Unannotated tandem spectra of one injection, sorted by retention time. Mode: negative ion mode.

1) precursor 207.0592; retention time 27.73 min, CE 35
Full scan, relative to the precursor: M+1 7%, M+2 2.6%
173.1776/100%
74.0065/39%
189.1110/10%
163.0970/8%
83.9515/5%
134.0689/4%
164.1456/2%

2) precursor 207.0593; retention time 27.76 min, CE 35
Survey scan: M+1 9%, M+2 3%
173.0917/100%
74.0386/38%
189.0746/10%
163.0736/5%
134.1504/4%
84.0496/2%
190.1400/1%

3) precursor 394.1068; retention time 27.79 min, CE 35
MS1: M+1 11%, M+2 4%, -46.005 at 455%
347.9221/100%
340.2854/31%
348.9326/28%
335.9916/26%
356.0800/25%
162.8616/24%
196.0558/16%
325.3850/15%

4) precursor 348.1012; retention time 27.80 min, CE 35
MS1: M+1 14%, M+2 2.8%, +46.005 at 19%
207.0613/100%
304.0693/82%

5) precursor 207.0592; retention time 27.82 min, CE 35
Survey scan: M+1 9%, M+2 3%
173.0928/100%
189.0679/7%
162.9738/6%
134.1286/2%
180.1015/1%

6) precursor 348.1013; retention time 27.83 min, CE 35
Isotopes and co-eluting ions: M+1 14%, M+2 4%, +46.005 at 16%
207.0446/100%
304.0554/80%
270.1848/1%

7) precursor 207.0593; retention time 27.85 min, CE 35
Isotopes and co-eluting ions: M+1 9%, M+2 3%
173.1197/100%
74.0443/39%
189.1741/9%
163.1142/6%
134.1745/3%
180.2029/1%
84.0515/1%

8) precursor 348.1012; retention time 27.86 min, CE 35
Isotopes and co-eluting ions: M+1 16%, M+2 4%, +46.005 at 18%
207.0517/100%
304.0229/79%

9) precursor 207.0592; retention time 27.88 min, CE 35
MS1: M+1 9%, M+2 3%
173.1192/100%
73.9506/34%
189.1008/12%
163.0243/6%
133.9677/3%
83.9748/2%
164.1918/2%

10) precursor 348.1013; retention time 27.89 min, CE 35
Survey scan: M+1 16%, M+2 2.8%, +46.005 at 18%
207.1710/100%
304.0809/81%

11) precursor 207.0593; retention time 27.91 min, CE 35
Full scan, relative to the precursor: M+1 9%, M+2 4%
173.1476/100%
73.9986/36%
189.1389/6%
163.0742/5%
134.0983/3%
84.0484/3%
71.9062/3%
164.0593/2%
160.9781/1%

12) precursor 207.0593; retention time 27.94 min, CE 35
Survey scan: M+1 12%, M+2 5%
173.0809/100%
74.0816/36%
163.1107/7%
189.0720/7%
180.1858/2%
133.9946/2%
164.1443/1%

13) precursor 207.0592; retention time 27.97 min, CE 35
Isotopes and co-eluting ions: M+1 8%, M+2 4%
173.0971/100%
73.9890/45%
189.0556/11%
163.0907/6%
84.0329/3%
134.0296/3%
71.9662/2%

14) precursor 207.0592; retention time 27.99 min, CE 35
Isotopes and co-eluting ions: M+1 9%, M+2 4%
173.1697/100%
73.9719/45%
188.9024/6%
163.0979/5%
72.0561/2%
84.1203/2%
134.1338/2%
180.0164/2%

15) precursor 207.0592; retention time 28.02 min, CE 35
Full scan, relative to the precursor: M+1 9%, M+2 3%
173.1020/100%
73.9834/43%
189.1030/9%
163.0018/7%
164.0345/3%
161.0098/2%
71.9914/1%
84.0964/1%

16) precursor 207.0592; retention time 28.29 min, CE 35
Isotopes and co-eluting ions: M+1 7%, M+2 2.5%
173.0554/100%
74.0395/38%
189.1573/9%
163.0764/4%
84.0435/2%
71.9785/2%
164.1057/1%

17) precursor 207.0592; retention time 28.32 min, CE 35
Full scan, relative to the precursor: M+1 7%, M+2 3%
173.1579/100%
73.9867/30%
189.1166/8%
163.0585/7%
72.0161/4%
134.1387/3%
180.0952/3%
164.8605/2%
83.9954/2%

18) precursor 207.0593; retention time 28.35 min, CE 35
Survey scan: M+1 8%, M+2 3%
173.0471/100%
73.9574/38%
189.0689/7%
162.9931/5%
84.0530/2%
179.1623/1%

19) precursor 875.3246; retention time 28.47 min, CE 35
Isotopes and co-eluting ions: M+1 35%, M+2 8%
709.9891/100%
727.9870/80%
667.8592/47%
727.2385/43%
828.0132/30%
828.9557/30%
668.4782/24%
815.3984/13%
625.3414/12%
653.5772/10%
856.2245/8%
655.0789/7%
524.4114/3%
321.7406/3%
422.8751/2%
710.5997/2%

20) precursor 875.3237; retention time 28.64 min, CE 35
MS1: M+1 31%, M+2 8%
727.6544/100%
710.3376/78%
828.8871/48%
709.7120/45%
728.2596/39%
668.2705/24%
524.8206/20%
667.5519/19%
827.9715/16%
653.0441/11%
829.7865/11%
539.6791/11%
470.6534/10%
625.6370/8%
856.2601/6%
729.1274/5%
726.3483/4%
566.2968/4%
631.3597/3%
654.1935/3%

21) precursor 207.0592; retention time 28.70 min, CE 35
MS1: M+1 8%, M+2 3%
173.1288/100%
74.0612/35%
189.1483/11%
163.0818/7%
133.9978/3%
72.0391/3%
83.9709/1%

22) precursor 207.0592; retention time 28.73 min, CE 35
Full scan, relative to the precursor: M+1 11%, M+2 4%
173.0560/100%
74.0887/36%
189.0831/12%
163.0810/5%
134.0692/3%

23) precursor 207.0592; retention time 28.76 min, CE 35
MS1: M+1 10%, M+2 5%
173.1063/100%
74.0431/44%
189.0367/8%
163.0294/6%
134.1705/2%
84.0858/2%

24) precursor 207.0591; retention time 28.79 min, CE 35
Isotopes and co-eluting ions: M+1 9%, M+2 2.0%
173.1518/100%
74.0953/37%
163.1150/8%
189.1228/7%
134.1053/3%
84.0644/3%
72.0511/2%

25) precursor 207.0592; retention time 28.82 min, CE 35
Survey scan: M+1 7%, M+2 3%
173.1351/100%
74.0199/34%
189.1768/11%
163.0357/5%
134.0906/3%
84.0604/3%
150.1120/2%
179.9485/1%
190.1172/1%
146.1628/1%

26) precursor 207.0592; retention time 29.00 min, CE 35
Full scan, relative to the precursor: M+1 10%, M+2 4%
173.1232/100%
74.0462/37%
188.9931/11%
163.0757/7%
134.0967/4%
83.9853/3%
72.0713/2%
180.1142/1%

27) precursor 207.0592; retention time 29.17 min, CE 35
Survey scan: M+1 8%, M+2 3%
173.1388/100%
73.9525/37%
189.1167/10%
163.0661/5%
134.1737/3%
164.1198/3%
161.1246/2%

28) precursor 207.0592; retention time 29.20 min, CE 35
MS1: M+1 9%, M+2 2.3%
173.1246/100%
73.9661/38%
189.1368/9%
163.0862/5%
72.0527/3%
84.0805/2%
134.0685/2%
149.9031/1%
161.0580/1%

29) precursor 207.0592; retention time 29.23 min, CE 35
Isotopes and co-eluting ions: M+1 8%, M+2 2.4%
173.0628/100%
74.0667/36%
189.0156/6%
162.9532/5%
164.2065/2%
84.0368/2%

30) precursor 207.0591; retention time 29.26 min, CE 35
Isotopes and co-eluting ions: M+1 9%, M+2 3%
173.1572/100%
73.9678/44%
189.0527/6%
134.1722/3%
72.0405/2%
162.8821/1%
180.1402/1%
164.1521/1%

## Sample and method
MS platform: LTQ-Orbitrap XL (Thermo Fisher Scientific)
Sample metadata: blank or medium control
Project: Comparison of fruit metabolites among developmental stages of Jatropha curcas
